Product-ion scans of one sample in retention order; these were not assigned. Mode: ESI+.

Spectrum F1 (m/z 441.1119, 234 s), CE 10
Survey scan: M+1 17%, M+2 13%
114.9454 / 0.14; 183.9069 / 0.17; 207.0610 / 0.15; 318.0847 / 0.13; 320.7929 / 0.20; 365.0963 / 0.14; 377.0275 / 0.12; 406.3595 / 0.17; 423.0012 / 0.11; 441.1086 / 1.00

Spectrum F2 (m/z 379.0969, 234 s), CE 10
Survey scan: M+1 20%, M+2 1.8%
104.9421 / 0.07; 185.0330 / 0.07; 185.0420 / 0.16; 206.2065 / 0.06; 217.0479 / 0.09; 218.9734 / 0.07; 274.9846 / 0.09; 293.0598 / 0.12; 352.2199 / 0.06; 379.0959 / 1.00

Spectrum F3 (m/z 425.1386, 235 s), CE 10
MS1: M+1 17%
62.9253 / 0.03; 185.9277 / 0.03; 305.1487 / 0.06; 361.8751 / 0.06; 388.8297 / 0.03; 420.2511 / 0.05; 425.1399 / 1.00

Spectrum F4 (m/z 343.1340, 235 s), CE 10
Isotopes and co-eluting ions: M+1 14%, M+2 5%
112.9520 / 0.10; 123.0414 / 0.43; 124.0483 / 0.14; 185.0377 / 0.12; 217.9524 / 0.11; 238.8336 / 0.15; 259.0792 / 0.13; 285.0934 / 0.15; 299.1051 / 0.11; 343.1320 / 1.00

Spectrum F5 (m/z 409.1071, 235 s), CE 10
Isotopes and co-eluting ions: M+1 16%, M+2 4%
178.1750 / 0.04; 185.0401 / 0.05; 247.0573 / 0.10; 283.9502 / 0.04; 298.9818 / 0.11; 307.1869 / 0.07; 311.3203 / 0.04; 359.7173 / 0.05; 378.8916 / 0.08; 409.1068 / 1.00

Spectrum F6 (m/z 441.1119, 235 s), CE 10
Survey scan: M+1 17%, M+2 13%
80.0374 / 0.17; 135.9184 / 0.51; 215.8796 / 0.28; 231.1188 / 0.45; 382.0508 / 0.20; 385.0895 / 0.20; 400.0272 / 0.24; 424.0328 / 0.23; 430.7767 / 0.25; 441.1104 / 1.00

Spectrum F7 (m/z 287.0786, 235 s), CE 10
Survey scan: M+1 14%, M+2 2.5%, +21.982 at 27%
95.9963 / 0.23; 97.0036 / 0.51; 132.9566 / 0.25; 135.0402 / 0.36; 177.0670 / 1.00; 191.9737 / 0.52; 215.1364 / 0.36; 227.0240 / 0.41; 259.9781 / 0.73; 287.0810 / 0.32

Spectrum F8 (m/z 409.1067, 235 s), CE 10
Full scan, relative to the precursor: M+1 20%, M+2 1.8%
98.9746 / 0.08; 122.8367 / 0.06; 162.0342 / 0.06; 171.8416 / 0.07; 185.0452 / 0.06; 232.1361 / 0.05; 277.8811 / 0.05; 282.2299 / 0.07; 365.8821 / 0.07; 409.1060 / 1.00

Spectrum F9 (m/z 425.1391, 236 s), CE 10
51.9506 / 0.30; 62.0545 / 0.34; 216.8038 / 0.28; 233.8044 / 0.32; 234.0207 / 0.92; 305.0471 / 0.38; 350.8071 / 0.30; 420.1423 / 0.32; 425.1414 / 1.00

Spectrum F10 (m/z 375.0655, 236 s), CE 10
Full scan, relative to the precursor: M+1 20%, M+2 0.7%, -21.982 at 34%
152.9853 / 0.20; 213.8716 / 0.10; 215.0551 / 0.08; 329.0544 / 0.11; 329.0641 / 0.18; 349.0712 / 0.11; 357.0482 / 0.15; 357.0570 / 0.18; 358.0595 / 0.22; 375.0657 / 1.00

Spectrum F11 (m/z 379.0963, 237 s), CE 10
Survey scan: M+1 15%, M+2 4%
135.0426 / 0.55; 163.0391 / 0.58; 179.1604 / 0.52; 200.9877 / 0.79; 221.0218 / 0.73; 240.9756 / 0.61; 246.1228 / 0.79; 273.0284 / 0.52; 304.1011 / 1.00; 344.2470 / 0.58

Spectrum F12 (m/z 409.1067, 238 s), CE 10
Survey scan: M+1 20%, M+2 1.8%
124.8650 / 0.08; 149.1299 / 0.09; 158.0001 / 0.39; 229.2290 / 0.09; 231.1107 / 0.14; 245.0988 / 0.10; 247.0563 / 0.24; 247.0905 / 0.13; 258.9663 / 0.19; 409.1057 / 1.00

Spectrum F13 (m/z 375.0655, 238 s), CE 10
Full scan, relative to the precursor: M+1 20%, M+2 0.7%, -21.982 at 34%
68.0459 / 0.14; 110.0846 / 0.14; 225.0205 / 0.34; 243.0878 / 0.29; 268.9273 / 0.25; 272.0076 / 0.19; 357.0496 / 0.27; 357.0574 / 1.00; 359.0673 / 0.26; 375.0648 / 0.28

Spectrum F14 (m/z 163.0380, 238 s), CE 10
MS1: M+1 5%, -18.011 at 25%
64.0816 / 0.61; 84.9581 / 0.31; 89.0383 / 0.37; 105.0709 / 0.48; 111.9382 / 0.23; 135.0418 / 0.84; 141.8696 / 0.27; 145.0270 / 0.65; 148.9427 / 0.74; 163.0359 / 1.00

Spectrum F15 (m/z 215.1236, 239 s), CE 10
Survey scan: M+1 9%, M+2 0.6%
69.0297 / 0.09; 69.1027 / 0.12; 87.8754 / 0.09; 92.8720 / 0.09; 132.1429 / 0.08; 135.1467 / 0.08; 179.0376 / 0.09; 188.2174 / 0.08; 188.8514 / 0.09; 215.1226 / 1.00

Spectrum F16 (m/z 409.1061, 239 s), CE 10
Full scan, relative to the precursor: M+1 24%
131.8240 / 0.09; 233.0203 / 0.15; 244.9695 / 0.09; 247.0602 / 0.63; 263.0560 / 0.25; 297.3380 / 0.12; 357.2339 / 0.10; 367.1706 / 0.15; 377.4297 / 0.10; 409.1039 / 1.00

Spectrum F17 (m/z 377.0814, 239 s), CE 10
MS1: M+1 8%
185.0377 / 0.13; 196.0396 / 0.12; 200.9850 / 0.18; 233.9782 / 0.12; 301.7885 / 0.16; 309.1296 / 0.12; 318.3422 / 0.11; 342.1554 / 0.11; 360.0763 / 0.28; 377.0819 / 1.00

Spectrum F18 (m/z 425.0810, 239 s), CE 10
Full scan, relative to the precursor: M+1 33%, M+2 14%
177.0493 / 1.00; 186.9476 / 0.44; 226.8035 / 0.46; 263.0364 / 0.49; 263.9818 / 0.62; 269.0047 / 0.85; 368.0414 / 0.49; 384.3666 / 0.67; 390.9977 / 0.44; 425.0822 / 0.54

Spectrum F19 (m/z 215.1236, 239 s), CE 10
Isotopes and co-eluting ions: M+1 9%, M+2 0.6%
80.0878 / 0.14; 119.0643 / 0.25; 132.9937 / 0.61; 136.9209 / 0.16; 210.2188 / 0.13; 215.1263 / 1.00

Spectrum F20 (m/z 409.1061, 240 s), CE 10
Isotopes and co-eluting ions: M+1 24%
117.0332 / 0.79; 128.8725 / 0.28; 185.0438 / 0.28; 199.0332 / 0.34; 247.0499 / 0.63; 247.0560 / 0.43; 320.0446 / 0.40; 332.9887 / 0.38; 350.7047 / 0.62; 409.1003 / 1.00

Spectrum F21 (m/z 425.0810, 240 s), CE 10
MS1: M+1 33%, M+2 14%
71.9122 / 0.13; 82.9794 / 0.29; 100.9604 / 0.14; 117.0297 / 0.25; 150.9703 / 0.22; 200.1666 / 0.19; 327.9646 / 0.15; 393.0775 / 0.21; 425.0768 / 0.59; 425.0857 / 1.00

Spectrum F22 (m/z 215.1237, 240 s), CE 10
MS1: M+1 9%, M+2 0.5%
60.8990 / 0.13; 76.0490 / 0.13; 95.8943 / 0.13; 129.0585 / 0.14; 133.0640 / 0.25; 136.9214 / 0.27; 137.8164 / 0.37; 199.0368 / 0.35; 199.2244 / 0.26; 215.1228 / 1.00

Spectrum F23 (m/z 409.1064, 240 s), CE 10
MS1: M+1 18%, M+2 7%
92.8731 / 0.41; 199.9777 / 0.43; 219.8894 / 0.55; 231.9431 / 0.49; 233.0253 / 0.50; 233.2428 / 0.49; 247.0612 / 0.38; 324.2926 / 0.43; 409.1025 / 0.82; 409.1124 / 1.00

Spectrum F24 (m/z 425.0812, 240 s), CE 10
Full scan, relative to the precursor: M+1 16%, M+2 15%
87.1243 / 0.62; 121.9349 / 0.58; 124.0753 / 0.96; 188.0571 / 0.58; 225.9584 / 0.58; 227.8710 / 0.88; 294.1913 / 0.62; 343.3611 / 0.83; 371.0194 / 0.92; 401.9442 / 1.00

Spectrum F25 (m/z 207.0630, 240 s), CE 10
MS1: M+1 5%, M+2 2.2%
123.9949 / 1.00; 129.0312 / 0.90; 175.0321 / 0.80

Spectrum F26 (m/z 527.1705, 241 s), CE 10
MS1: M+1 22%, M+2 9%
55.9427 / 0.09; 160.0888 / 0.05; 214.8450 / 0.06; 247.0596 / 0.05; 326.8274 / 0.05; 357.9372 / 0.09; 363.3034 / 0.08; 508.2490 / 0.09; 519.4666 / 0.11; 527.1661 / 1.00

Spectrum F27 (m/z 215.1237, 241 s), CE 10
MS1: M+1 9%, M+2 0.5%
89.0384 / 0.09; 101.0109 / 0.17; 191.9625 / 0.09; 215.1219 / 1.00

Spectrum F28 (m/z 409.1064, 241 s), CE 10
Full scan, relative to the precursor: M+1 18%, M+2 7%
150.9515 / 0.37; 172.9681 / 0.39; 199.0394 / 0.44; 203.0506 / 0.59; 216.9621 / 1.00; 231.1275 / 0.41; 233.0233 / 0.39; 246.8028 / 0.37; 294.8077 / 0.34; 409.1110 / 0.49

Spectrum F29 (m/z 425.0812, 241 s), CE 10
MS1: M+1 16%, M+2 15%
64.9135 / 1.00; 162.1012 / 0.33; 200.9866 / 0.31; 307.3760 / 0.44; 345.9310 / 0.49; 425.0855 / 0.38

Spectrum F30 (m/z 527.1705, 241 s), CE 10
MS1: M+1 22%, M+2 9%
57.9084 / 0.03; 99.8921 / 0.03; 140.1258 / 0.03; 149.8333 / 0.03; 207.0642 / 0.07; 213.0568 / 0.07; 319.1067 / 0.05; 336.2162 / 0.03; 527.1690 / 1.00

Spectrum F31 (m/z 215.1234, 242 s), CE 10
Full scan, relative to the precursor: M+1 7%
53.9312 / 0.17; 61.9926 / 0.12; 98.9599 / 0.19; 119.0854 / 0.29; 133.8440 / 0.12; 144.9936 / 0.25; 158.9217 / 0.14; 170.1187 / 0.42; 192.8550 / 0.13; 215.1262 / 1.00

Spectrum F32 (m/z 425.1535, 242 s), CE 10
80.9841 / 0.35; 256.8428 / 0.65; 292.0356 / 0.38; 318.7906 / 0.73; 326.2358 / 0.79; 328.7629 / 0.40; 359.6868 / 0.79; 381.4442 / 0.46; 399.4329 / 0.65; 425.1482 / 1.00

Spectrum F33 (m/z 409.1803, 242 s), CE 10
82.9869 / 0.08; 103.0535 / 0.08; 201.0380 / 0.15; 307.0544 / 0.09; 329.8522 / 0.24; 368.9106 / 0.15; 371.0067 / 0.09; 381.1266 / 0.26; 409.1755 / 0.70; 409.1836 / 1.00

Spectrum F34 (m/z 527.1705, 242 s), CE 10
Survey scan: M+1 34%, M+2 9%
119.0470 / 0.13; 283.1277 / 0.19; 293.0452 / 0.28; 370.9535 / 0.17; 371.9518 / 0.15; 435.8163 / 0.38; 495.4723 / 0.13; 512.1456 / 0.24; 514.3836 / 0.15; 527.1661 / 1.00

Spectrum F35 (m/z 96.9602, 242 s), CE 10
53.0155 / 0.67; 58.9558 / 0.71; 66.2245 / 1.00; 67.2673 / 0.71; 71.9347 / 0.71

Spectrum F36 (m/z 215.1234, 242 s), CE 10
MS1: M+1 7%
72.8921 / 0.15; 86.9239 / 0.15; 140.1827 / 0.16; 205.8552 / 0.17; 215.1248 / 1.00

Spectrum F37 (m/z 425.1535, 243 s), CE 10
118.9078 / 0.27; 223.9164 / 0.40; 262.1037 / 1.00; 263.1181 / 0.28; 274.8585 / 0.35; 309.0571 / 0.25; 356.9930 / 0.55; 396.3520 / 0.28; 401.9609 / 0.48; 425.1535 / 0.36

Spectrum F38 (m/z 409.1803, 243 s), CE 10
81.0535 / 0.05; 120.9332 / 0.06; 207.0645 / 0.15; 259.0182 / 0.06; 278.2717 / 0.05; 319.7397 / 0.05; 334.8336 / 0.07; 402.6607 / 0.07; 409.1796 / 1.00

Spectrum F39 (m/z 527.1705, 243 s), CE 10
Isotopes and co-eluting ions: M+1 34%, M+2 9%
82.8886 / 0.36; 129.1715 / 0.36; 247.8916 / 0.67; 295.6881 / 0.38; 320.0522 / 1.00; 335.0564 / 0.62; 362.1419 / 0.69; 397.1917 / 1.00; 425.7544 / 0.38; 517.5898 / 0.38

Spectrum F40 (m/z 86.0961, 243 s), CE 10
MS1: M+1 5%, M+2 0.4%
81.0534 / 1.00

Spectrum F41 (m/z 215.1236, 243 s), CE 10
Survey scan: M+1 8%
84.0933 / 0.10; 136.9209 / 0.13; 144.9241 / 0.13; 165.9487 / 0.09; 187.0005 / 0.09; 215.1244 / 1.00

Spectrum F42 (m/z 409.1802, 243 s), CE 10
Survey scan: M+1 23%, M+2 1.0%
69.0950 / 0.11; 75.8909 / 0.10; 117.1230 / 0.12; 117.1581 / 0.10; 147.0282 / 0.13; 203.0492 / 0.11; 231.0690 / 0.10; 302.2823 / 0.17; 384.1042 / 0.13; 409.1855 / 1.00

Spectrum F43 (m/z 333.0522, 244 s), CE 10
67.9594 / 0.48; 70.0898 / 0.52; 76.9435 / 0.55; 94.0262 / 0.52; 146.0597 / 0.48; 172.8557 / 1.00; 176.1800 / 0.52; 249.2907 / 0.48; 291.0374 / 0.55; 318.9934 / 0.90

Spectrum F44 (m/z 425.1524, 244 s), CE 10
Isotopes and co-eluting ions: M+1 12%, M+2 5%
85.0000 / 0.30; 89.9207 / 0.25; 114.1237 / 0.25; 156.9744 / 0.29; 221.1193 / 0.27; 265.3102 / 0.68; 271.8777 / 0.49; 282.8066 / 0.51; 421.4174 / 0.56; 425.1529 / 1.00

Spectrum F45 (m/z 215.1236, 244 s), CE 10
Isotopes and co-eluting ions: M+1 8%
64.0921 / 0.22; 142.0763 / 0.22; 167.0311 / 0.22; 200.1262 / 0.34; 215.1257 / 1.00

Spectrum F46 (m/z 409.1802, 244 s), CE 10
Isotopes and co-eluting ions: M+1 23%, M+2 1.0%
139.0061 / 0.25; 188.9858 / 0.31; 198.9685 / 0.60; 215.0157 / 0.40; 244.9108 / 0.25; 276.0556 / 0.29; 302.0734 / 0.53; 391.0762 / 0.83; 394.0341 / 0.29; 409.1767 / 1.00

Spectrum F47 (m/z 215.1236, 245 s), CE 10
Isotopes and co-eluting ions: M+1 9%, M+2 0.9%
66.0045 / 0.25; 112.0423 / 0.12; 136.9310 / 0.26; 201.0547 / 0.27; 207.8984 / 0.12; 215.1242 / 1.00

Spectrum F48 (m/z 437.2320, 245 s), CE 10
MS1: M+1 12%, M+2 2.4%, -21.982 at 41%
148.1218 / 0.10; 247.8338 / 0.12; 268.8197 / 0.10; 271.9832 / 0.25; 275.1196 / 0.09; 322.8929 / 0.09; 355.9720 / 0.09; 356.9694 / 0.13; 398.7604 / 0.09; 437.2318 / 1.00

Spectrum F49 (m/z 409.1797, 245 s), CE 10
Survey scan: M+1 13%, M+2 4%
114.0311 / 0.12; 125.9913 / 0.16; 201.0049 / 0.29; 277.0025 / 0.37; 285.7181 / 0.12; 327.2932 / 0.15; 331.0890 / 0.17; 340.9889 / 0.37; 392.7092 / 0.12; 409.1744 / 1.00

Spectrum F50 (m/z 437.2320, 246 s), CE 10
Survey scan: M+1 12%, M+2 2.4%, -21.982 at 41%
73.8787 / 0.11; 73.9764 / 0.11; 114.8986 / 0.13; 207.0631 / 0.18; 283.9324 / 0.16; 294.7924 / 0.22; 343.9544 / 0.29; 397.1841 / 0.25; 437.2303 / 1.00; 437.2382 / 0.28

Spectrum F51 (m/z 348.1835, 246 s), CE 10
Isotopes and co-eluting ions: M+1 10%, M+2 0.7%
77.0376 / 0.05; 84.0797 / 0.05; 95.0509 / 0.05; 105.0344 / 0.06; 123.0430 / 1.00; 163.0374 / 0.07; 172.0224 / 0.07; 222.1107 / 0.54; 223.1144 / 0.10; 293.1859 / 0.20

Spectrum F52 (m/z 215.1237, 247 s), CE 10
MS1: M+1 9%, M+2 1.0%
124.9895 / 0.65; 140.9495 / 0.43; 165.8023 / 0.41; 191.8734 / 0.38; 215.1257 / 1.00

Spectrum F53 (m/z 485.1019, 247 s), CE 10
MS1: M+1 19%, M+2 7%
164.0985 / 0.37; 165.0677 / 0.11; 165.1523 / 0.12; 297.9655 / 0.17; 312.8680 / 0.17; 324.3476 / 0.12; 377.0755 / 0.10; 405.3821 / 0.10; 485.1009 / 1.00

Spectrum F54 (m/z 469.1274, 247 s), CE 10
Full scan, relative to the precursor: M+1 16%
275.0797 / 0.02; 285.3002 / 0.02; 317.0800 / 0.15; 318.0821 / 0.02; 381.0643 / 0.02; 397.4263 / 0.02; 419.2137 / 0.02; 419.6923 / 0.03; 429.7233 / 0.02; 469.1267 / 1.00

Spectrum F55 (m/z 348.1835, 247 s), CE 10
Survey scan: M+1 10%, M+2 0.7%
123.0429 / 1.00; 124.0469 / 0.20; 137.0590 / 0.07; 165.0562 / 0.09; 222.1089 / 0.60; 222.1144 / 0.22; 223.1137 / 0.09; 266.1616 / 0.15; 293.1852 / 0.29; 310.2186 / 0.08

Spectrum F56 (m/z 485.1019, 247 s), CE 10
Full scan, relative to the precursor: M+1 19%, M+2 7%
111.0013 / 0.27; 324.7390 / 0.38; 327.0948 / 0.21; 331.6700 / 0.23; 331.9089 / 0.21; 351.4234 / 0.23; 381.8157 / 0.21; 385.0996 / 0.71; 418.8572 / 0.23; 485.1018 / 1.00

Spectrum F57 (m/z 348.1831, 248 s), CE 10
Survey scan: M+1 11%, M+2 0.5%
112.1108 / 0.07; 123.0429 / 1.00; 124.0458 / 0.12; 130.1208 / 0.06; 183.1564 / 0.07; 220.8757 / 0.06; 222.1098 / 0.71; 258.1454 / 0.07; 293.1825 / 0.78; 348.1825 / 0.13

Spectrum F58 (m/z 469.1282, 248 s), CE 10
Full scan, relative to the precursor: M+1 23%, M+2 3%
121.0147 / 0.02; 145.0257 / 0.04; 220.0142 / 0.02; 230.0700 / 0.09; 250.9913 / 0.04; 286.7970 / 0.05; 336.9565 / 0.04; 423.0315 / 0.05; 447.9912 / 0.03; 469.1284 / 1.00

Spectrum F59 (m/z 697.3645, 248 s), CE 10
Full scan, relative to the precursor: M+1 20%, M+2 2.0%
137.0615 / 0.11; 165.0543 / 0.08; 222.1091 / 0.19; 222.1161 / 0.10; 222.1285 / 0.08; 293.1831 / 0.11; 294.1844 / 0.16; 451.1913 / 0.07; 664.5593 / 0.11; 697.3596 / 1.00

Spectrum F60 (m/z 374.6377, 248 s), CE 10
110.0708 / 0.83; 132.9030 / 0.58; 145.0285 / 0.48; 195.9804 / 0.70; 223.1121 / 0.48; 235.9950 / 0.70; 293.1122 / 1.00; 294.8469 / 0.52; 302.2177 / 0.48; 348.1073 / 0.50

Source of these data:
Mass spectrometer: Waters SYNAPT G2-S
